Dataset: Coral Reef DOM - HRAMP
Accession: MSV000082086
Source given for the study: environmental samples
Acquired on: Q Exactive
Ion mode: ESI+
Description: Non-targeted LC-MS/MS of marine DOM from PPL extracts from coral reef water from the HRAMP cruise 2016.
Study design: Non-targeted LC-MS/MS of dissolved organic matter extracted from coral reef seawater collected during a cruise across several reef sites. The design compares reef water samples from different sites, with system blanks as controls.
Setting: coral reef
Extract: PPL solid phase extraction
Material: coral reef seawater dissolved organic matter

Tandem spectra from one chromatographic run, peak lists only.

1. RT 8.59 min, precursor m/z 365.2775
95.0858 2
107.0854 1
119.0854 1
126.0527 41
135.0803 1
161.1327 6
187.0961 2
188.0997 1
217.1220 2
240.2324 29
262.2141 42
287.1636 1
301.1783 1
307.2715 53
329.2111 1
347.1825 1
347.2201 2
365.2769 100

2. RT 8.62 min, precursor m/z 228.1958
79.0546 6
81.0701 25
83.0858 7
91.0543 5
93.0698 7
95.0856 38
97.0650 5
105.0701 5
109.1016 6
119.0857 10
133.1013 12
135.1166 6
161.1327 19
178.1588 4
179.1434 9
196.1697 27
211.1694 13
228.1960 100

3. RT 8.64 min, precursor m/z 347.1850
93.0700 6
95.0858 7
121.1013 14
131.0858 7
145.1012 6
159.1170 32
187.1111 10
201.1275 10
205.1222 13
221.1533 8
229.1225 13
247.1326 18
269.1532 10
283.1681 10
287.1667 9
301.1783 9
329.1740 18
347.1841 100

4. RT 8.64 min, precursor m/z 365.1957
81.0701 14
93.0700 10
95.0855 15
107.0860 13
121.1014 12
145.1012 10
159.1173 14
161.0961 16
161.1330 21
171.1176 10
189.0909 10
231.1379 32
255.1743 18
283.1686 34
301.1786 10
329.1750 35
347.1856 100
365.1929 46

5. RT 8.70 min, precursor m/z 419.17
81.0699 69
90.9768 92
95.0856 84
107.0854 91
109.0649 86
119.0854 76
135.0808 69
145.1010 86
149.0233 67
157.1018 99
161.0964 77
171.1169 100
199.1123 73
341.1722 67
381.2247 98
383.2238 75
387.1789 76
401.2350 90

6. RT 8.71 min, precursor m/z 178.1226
91.0543 11
119.0492 42
178.1227 100

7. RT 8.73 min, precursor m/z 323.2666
107.0859 2
119.0857 3
133.1010 3
245.1536 4
259.1686 3
262.2142 100
264.2296 4
277.1789 3
287.1644 3
291.1595 3
305.1738 6
323.2668 44

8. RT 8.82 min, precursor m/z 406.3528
84.0809 1
86.0967 1
132.1020 4
146.1177 5
176.1281 1
190.1439 1
212.1185 2
212.2374 2
238.2533 2
256.2639 1
300.2892 53
344.3163 23
406.3530 100

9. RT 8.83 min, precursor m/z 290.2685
86.0603 2
88.0758 6
105.0337 10
118.0862 3
122.0814 7
241.1435 2
242.2479 37
272.2577 2
290.2687 100

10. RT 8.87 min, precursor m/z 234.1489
130.0654 3
143.0858 5
144.0808 5
155.0733 4
170.0966 100
172.0758 17
187.0993 25
202.1227 44
234.1493 4

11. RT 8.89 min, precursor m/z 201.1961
99.0805 47
130.1592 100
156.1386 7
201.1962 21

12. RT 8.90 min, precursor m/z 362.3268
84.0810 1
86.0966 1
88.0759 3
102.0915 2
132.1019 4
146.1176 5
212.2373 1
256.2637 18
300.2894 43
344.3170 2
362.3273 100

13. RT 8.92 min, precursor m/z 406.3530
88.0758 9
102.0914 7
256.2635 77
300.2892 7
344.3162 3
388.3425 11
406.3530 100

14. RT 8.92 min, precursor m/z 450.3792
84.0810 2
86.0968 2
88.0757 3
89.0598 2
114.0914 3
176.1284 3
190.1439 3
213.1123 2
238.2534 2
256.2635 21
300.2889 3
344.3164 68
432.3683 3
450.3792 100

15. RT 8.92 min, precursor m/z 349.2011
157.1014 15
159.1170 15
173.0961 18
193.0861 28
203.1067 29
211.1482 23
219.1016 31
221.1171 21
229.1230 18
257.1535 52
265.1064 17
271.1684 21
275.1634 25
285.1844 31
303.1949 20
313.1791 21
331.1901 37
349.1998 100

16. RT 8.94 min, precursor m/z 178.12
91.0544 14
119.0492 44
121.0289 2
122.0319 3
149.0235 22
150.0269 92
162.1279 2
178.1228 100

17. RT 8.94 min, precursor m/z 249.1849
81.0701 5
95.0856 9
107.0856 10
119.0856 5
121.1012 8
133.1012 16
147.1169 19
161.1326 13
163.1483 20
165.1276 7
177.1639 12
189.1638 25
203.1796 21
207.1744 6
213.1639 10
221.1903 16
231.1745 7
249.1850 100

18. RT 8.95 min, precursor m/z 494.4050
84.0809 2
86.0965 2
88.0757 1
89.0597 3
114.0913 3
132.1018 1
146.1175 1
176.1281 2
190.1437 2
212.2372 2
238.2528 3
240.2685 2
256.2632 6
300.2889 14
344.3160 44
388.3421 28
432.3682 4
494.4050 100

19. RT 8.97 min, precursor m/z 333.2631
81.0702 57
85.0652 16
85.1014 27
93.0700 19
95.0856 59
107.0855 21
109.1013 39
113.0962 34
121.1013 28
123.1170 19
127.1117 17
131.0857 16
133.1014 26
135.1169 30
147.1172 21
187.1330 16
261.2210 15
279.2316 100

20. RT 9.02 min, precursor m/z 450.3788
84.0810 1
86.0966 1
88.0758 4
89.0598 1
102.0914 3
112.1120 1
114.0913 1
132.1019 3
146.1176 3
212.2379 1
238.2528 1
256.2635 34
300.2892 37
344.3162 2
388.3423 13
432.3685 6
450.3791 100

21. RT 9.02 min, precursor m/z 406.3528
84.0809 1
88.0759 7
102.0915 6
256.2635 67
300.2891 9
344.3158 4
388.3422 10
406.3529 100

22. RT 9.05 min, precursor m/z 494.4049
84.0810 1
86.0966 1
88.0758 3
89.0599 2
102.0915 2
114.0913 1
132.1020 2
146.1176 3
212.2372 2
238.2536 2
240.2686 1
256.2635 29
300.2893 30
344.3163 14
388.3426 9
432.3685 7
476.3946 6
494.4054 100

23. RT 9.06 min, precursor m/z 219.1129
130.0652 2
143.0731 3
157.0890 9
158.0967 100
171.1044 4
172.1122 52
173.1201 81
174.0916 2
219.1134 14

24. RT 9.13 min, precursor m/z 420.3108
79.0545 9
81.0703 9
93.0701 9
94.0652 59
96.0808 67
105.0700 6
107.0857 7
109.1013 4
121.0650 9
121.1012 4
147.1172 9
150.1281 13
204.1387 12
205.1230 18
222.1489 7
384.2903 32
402.3009 100
420.3109 27

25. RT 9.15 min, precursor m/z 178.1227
88.0217 1
91.0543 12
119.0493 37
136.0759 2
136.1120 3
150.0268 3
160.1123 2
178.1228 100

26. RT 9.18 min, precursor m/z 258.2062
81.0701 8
83.0857 7
93.0700 3
95.0856 7
97.0649 3
97.1013 5
107.0856 7
111.0805 3
121.1013 6
131.0856 2
163.1483 21
173.1327 7
180.1748 22
181.1588 10
198.1853 4
208.1696 6
226.1804 100
258.2057 2

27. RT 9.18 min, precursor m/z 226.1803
81.0701 23
83.0858 19
84.9599 8
91.0545 7
93.0701 10
95.0857 18
97.1013 12
107.0856 16
111.0804 7
121.1014 14
162.0077 7
163.1483 30
173.1325 7
180.1748 68
181.1589 12
198.1858 10
208.1698 8
226.1803 100

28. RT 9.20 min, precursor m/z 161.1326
91.0543 30
105.0700 25
119.0856 38
133.1012 27
161.1327 100

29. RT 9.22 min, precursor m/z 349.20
81.0703 15
95.0858 17
107.0859 15
119.0856 27
121.1016 16
133.1014 15
145.1018 16
147.1171 16
159.1175 16
171.1172 19
173.1331 16
185.0966 20
199.1125 15
299.2010 14
303.1954 14
317.1748 15
331.1908 19
349.2000 100

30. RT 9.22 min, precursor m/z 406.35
111.0441 2
143.0702 3
201.1124 12
212.2375 77
256.2632 10
300.2883 3
406.3531 100

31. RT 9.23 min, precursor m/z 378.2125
83.0494 3
97.0649 2
111.0442 24
115.0755 7
129.0547 4
143.0704 10
161.0811 3
169.0862 3
201.1123 100

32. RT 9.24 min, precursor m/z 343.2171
158.0966 4
287.1537 4
313.1693 100
327.1854 40
328.1931 26
343.2171 90

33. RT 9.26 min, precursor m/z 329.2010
157.0888 11
158.0967 7
189.0785 9
313.1699 2
314.1763 14
329.2013 100

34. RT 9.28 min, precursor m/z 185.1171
79.0545 21
81.0701 15
83.0494 4
83.0857 39
84.9599 3
91.0544 3
93.0700 11
97.1013 100
107.0856 34
109.1013 2
111.0806 4
117.0700 3
125.0962 51
135.0805 9
149.1326 2

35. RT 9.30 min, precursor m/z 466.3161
79.9996 1
81.0701 1
93.0698 2
95.0857 4
107.0862 1
109.1012 1
112.1122 42
133.1010 2
161.0960 1
184.0735 2
197.1329 1
236.1484 1
303.2227 1
381.2040 1
430.2968 7
447.3506 1
448.3067 21
466.3170 100

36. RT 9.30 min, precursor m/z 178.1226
91.0543 12
119.0493 43
150.0270 2
157.0887 2
178.1228 100

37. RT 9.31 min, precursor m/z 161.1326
81.0701 1
91.0543 17
105.0700 15
119.0857 22
133.1012 17
146.1095 2
161.1327 100

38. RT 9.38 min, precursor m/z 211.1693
81.0701 54
83.0858 40
91.0543 15
93.0700 23
95.0856 100
97.0649 15
97.1013 24
105.0699 16
107.0857 14
109.1013 59
119.0856 33
133.1012 37
147.1170 15
149.1325 15
151.1482 15
175.1482 72
193.1588 27
211.1693 19

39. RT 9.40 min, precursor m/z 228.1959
81.0701 40
83.0857 37
93.0699 13
95.0855 100
97.0648 9
97.1012 28
109.1012 65
111.0804 11
119.0855 19
123.1168 9
133.1012 23
137.0961 9
147.1168 13
151.1482 12
175.1482 77
193.1586 33
211.1693 11
228.1959 14

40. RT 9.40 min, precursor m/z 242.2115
81.0701 13
83.0857 9
91.0541 3
93.0700 8
95.0856 22
97.1012 4
107.0854 4
109.1012 15
111.0804 4
119.0856 6
133.1012 8
147.1166 5
175.1483 13
192.1746 4
193.1588 4
210.1853 28
225.1852 10
242.2115 100

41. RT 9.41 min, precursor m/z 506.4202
84.0810 5
107.0858 2
318.2805 2
334.3100 2
360.3252 2
362.3056 6
452.3887 4
470.3995 21
488.4102 92
506.4206 100

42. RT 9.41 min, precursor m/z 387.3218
81.0701 3
111.0441 3
115.0867 100
116.0707 10
121.1012 3
133.0983 4
141.0658 3
161.1327 3
329.2010 4
333.2910 3
351.3011 10
369.2057 3
369.3125 14
387.3209 7

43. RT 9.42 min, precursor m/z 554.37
149.0236 17
193.0496 100
344.3159 8
388.3422 24
404.2792 21
448.3064 8
554.3705 85

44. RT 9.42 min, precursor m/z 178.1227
88.0217 1
91.0543 13
119.0493 45
150.0270 1
178.1228 100

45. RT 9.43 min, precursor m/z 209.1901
83.0858 15
84.9599 10
85.1014 14
93.0700 7
95.0856 30
97.0649 6
107.0856 17
109.1013 15
111.0805 9
121.1012 12
125.0962 35
135.1169 29
149.1326 5
150.0664 6
153.1276 61
167.1433 10
191.1796 9
209.1902 100

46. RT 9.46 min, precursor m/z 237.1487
93.0701 18
99.0441 24
105.0699 17
107.0857 27
119.0857 19
121.1013 43
131.0856 18
133.1012 48
149.1325 21
159.1169 19
173.1327 99
177.1276 66
191.1432 39
201.1280 17
205.1221 16
219.1382 77
222.0682 29
237.1484 100

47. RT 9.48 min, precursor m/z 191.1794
79.0545 2
83.0857 14
91.0543 4
93.0700 9
95.0856 5
97.1013 3
105.0700 4
107.0856 22
109.1014 6
119.0856 10
121.1013 28
131.0857 2
133.1013 5
135.1169 100
149.1326 12
191.1795 36

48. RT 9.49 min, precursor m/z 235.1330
93.0699 3
95.0855 2
119.0855 3
133.1013 3
151.0755 7
157.1013 2
161.0598 10
162.0677 3
175.0757 3
175.1116 6
175.1483 3
179.0704 66
189.1275 6
193.0857 3
193.1217 3
207.1381 2
217.1229 14
235.1329 100

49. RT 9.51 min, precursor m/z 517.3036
84.9599 22
111.1168 10
127.0067 12
145.0173 57
163.0279 87
181.0381 8
184.0732 7
191.0227 26
209.0333 6
213.0787 14
231.0905 20
255.1265 56
273.1372 100
291.1474 14
301.1317 83
319.1428 97
342.1596 11
343.1783 7

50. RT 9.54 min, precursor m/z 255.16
79.0545 14
81.0700 20
93.0701 14
95.0491 14
97.0647 16
107.0492 46
107.0855 12
109.0649 14
121.1012 33
131.0856 14
135.1169 27
145.1013 39
149.0964 13
163.1120 46
173.0962 46
191.1067 41
195.1379 20
255.1573 100

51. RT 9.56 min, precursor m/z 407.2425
81.0699 28
93.0700 35
95.0492 13
95.0858 24
105.0699 16
109.1010 28
119.0856 15
121.1012 38
135.1168 13
137.0961 73
145.1013 22
147.0442 13
157.1013 15
159.1171 13
163.1119 18
247.1326 14
375.1805 17
407.2459 100

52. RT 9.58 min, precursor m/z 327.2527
81.0701 36
85.1013 33
93.0700 29
95.0856 39
97.0650 16
97.1013 15
99.0805 16
107.0855 20
113.0961 44
121.1012 76
139.1118 78
149.0964 23
155.1068 27
183.1381 38
217.1436 38
277.2160 100
295.2263 41
309.2421 46

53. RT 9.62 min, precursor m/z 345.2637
81.0700 30
85.1013 47
93.0699 26
95.0856 39
107.0855 26
113.0961 66
121.1012 46
125.0961 21
139.1118 44
141.1273 20
147.1169 19
149.0961 23
165.1275 27
183.1380 21
185.1171 23
277.2159 100
295.2261 62
309.2417 40

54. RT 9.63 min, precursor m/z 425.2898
81.0701 13
83.0493 9
85.0650 6
93.0701 11
95.0492 33
95.0856 7
107.0856 8
109.0650 10
109.1013 100
121.1012 9
123.1168 9
135.1169 9
137.0597 7
151.1118 9
155.0704 32
159.1169 12
177.1277 6
193.1588 15

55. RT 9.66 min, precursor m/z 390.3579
88.0758 5
102.0914 4
132.1020 2
146.1175 3
240.2685 1
266.2838 1
284.2944 39
328.3208 23
372.3478 4
390.3582 100

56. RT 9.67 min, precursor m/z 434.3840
84.0810 1
86.0965 1
88.0758 2
102.0914 1
114.0914 1
132.1020 4
146.1176 5
176.1281 1
190.1441 1
240.2684 1
266.2832 1
284.2945 9
328.3209 43
372.3475 20
416.3738 1
434.3843 100

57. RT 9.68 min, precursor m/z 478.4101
86.0966 2
88.0759 4
89.0598 1
102.0915 4
114.0916 1
132.1020 2
146.1176 2
176.1281 2
190.1441 1
240.2690 2
266.2841 2
284.2945 38
328.3209 20
372.3474 27
416.3736 6
443.2121 2
460.3995 7
478.4104 100

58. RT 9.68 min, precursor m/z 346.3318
88.0758 4
102.0915 2
211.2057 2
240.2687 60
284.2944 19
305.1498 4
346.3323 100

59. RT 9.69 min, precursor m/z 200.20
83.0857 3
84.0890 3
85.1012 2
90.9766 2
111.1169 33
112.1202 68
114.0913 2
128.9505 3
144.1384 3
158.1540 3
200.2009 100

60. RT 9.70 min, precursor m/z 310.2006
81.0701 35
93.0700 21
95.0854 27
98.9841 19
105.0700 24
107.0860 31
109.1013 33
123.0806 33
135.0803 22
151.1087 37
215.1438 28
233.1531 44
261.1516 29
278.2174 25
292.2294 29
293.1748 24
305.6861 27
310.2023 100

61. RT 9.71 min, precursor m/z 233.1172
117.0698 7
121.0648 4
145.1012 30
155.0856 6
173.0962 100
176.1433 2
177.0910 30
177.1467 6
205.1224 16
233.1173 48

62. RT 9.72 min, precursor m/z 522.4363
84.0809 2
86.0966 1
88.0758 3
89.0598 2
102.0914 2
114.0915 2
132.1019 2
146.1177 2
240.2687 2
266.2839 2
268.3000 1
284.2944 24
328.3208 25
372.3474 17
416.3734 11
460.3997 7
504.4260 6
522.4365 100

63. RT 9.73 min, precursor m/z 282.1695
145.1012 25
173.0962 27
177.0910 11
205.1224 100
233.1172 75
265.1432 5

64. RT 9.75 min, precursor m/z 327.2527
81.0702 27
83.0856 17
93.0699 19
95.0855 29
97.1012 16
99.0806 30
107.0856 25
109.1014 22
119.0851 17
121.1013 20
133.1014 21
135.1169 18
141.1276 45
161.1324 13
163.1116 16
169.1226 24
277.2159 83
295.2263 100

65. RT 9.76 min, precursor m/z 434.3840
88.0758 5
102.0913 4
112.1122 16
132.1016 1
240.2686 23
284.2945 47
328.3208 13
372.3477 7
416.3149 5
416.3732 6
434.3834 100

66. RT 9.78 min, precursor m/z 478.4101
88.0759 2
102.0914 1
115.0754 1
132.1018 1
146.1178 2
240.2687 43
284.2946 19
328.3209 23
372.3478 5
405.2700 1
416.3741 6
460.4005 3
478.4103 100

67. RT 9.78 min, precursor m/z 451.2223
313.1084 10
313.1675 9
314.1039 6
326.1413 22
327.1491 17
328.1310 5
329.1294 9
341.1654 28
343.1441 12
354.1369 18
358.1679 7
359.1765 9
369.1603 100
373.1916 74
387.1703 7
401.1865 71
433.2125 75
451.2223 62

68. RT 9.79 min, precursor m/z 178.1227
88.0218 1
91.0543 12
119.0492 42
178.1227 100

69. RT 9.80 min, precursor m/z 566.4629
86.0965 3
89.0598 3
90.9766 1
114.0914 1
132.1017 1
226.9517 3
240.2692 8
266.2830 1
268.2990 2
284.2946 8
328.3214 12
372.3474 12
416.3740 27
460.4005 8
486.3158 2
504.4265 3
548.4521 2
566.4619 100

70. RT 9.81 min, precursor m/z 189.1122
83.0493 12
101.0598 98
111.0441 97
129.0547 100
147.0653 53
161.1155 2
171.1024 5
189.1127 7

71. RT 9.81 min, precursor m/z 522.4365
84.0809 1
86.0960 1
88.0758 1
89.0597 1
102.0913 1
105.0697 1
114.0913 1
132.1022 1
146.1173 1
240.2687 18
266.2841 1
284.2944 16
328.3210 16
372.3477 18
416.3736 9
460.4005 4
504.4237 3
522.4361 100

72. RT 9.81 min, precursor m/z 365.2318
75.0444 12
95.0855 8
107.0855 6
109.1012 6
121.1011 6
133.1010 10
135.0803 5
147.1167 6
149.0959 6
159.1171 7
255.1743 22
265.1584 7
275.2004 13
283.1686 19
301.1793 10
315.1958 7
333.2059 11
365.2312 100

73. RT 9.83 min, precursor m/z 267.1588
81.0701 5
98.9845 7
105.0699 6
107.0856 4
109.1012 5
119.0858 9
131.0705 18
133.1011 9
137.0959 5
147.1166 11
161.0965 11
165.0908 5
175.1119 100
193.1225 27
207.1380 21
235.1330 87
253.1429 7
267.1590 18

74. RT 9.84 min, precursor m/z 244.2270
81.0700 11
83.0856 11
85.1011 20
95.0858 29
97.1011 4
107.9670 16
109.1013 23
111.1083 2
137.0960 2
152.1143 3
183.1742 13
188.1444 2
191.1812 4
226.2166 32
227.2009 100
244.2275 93
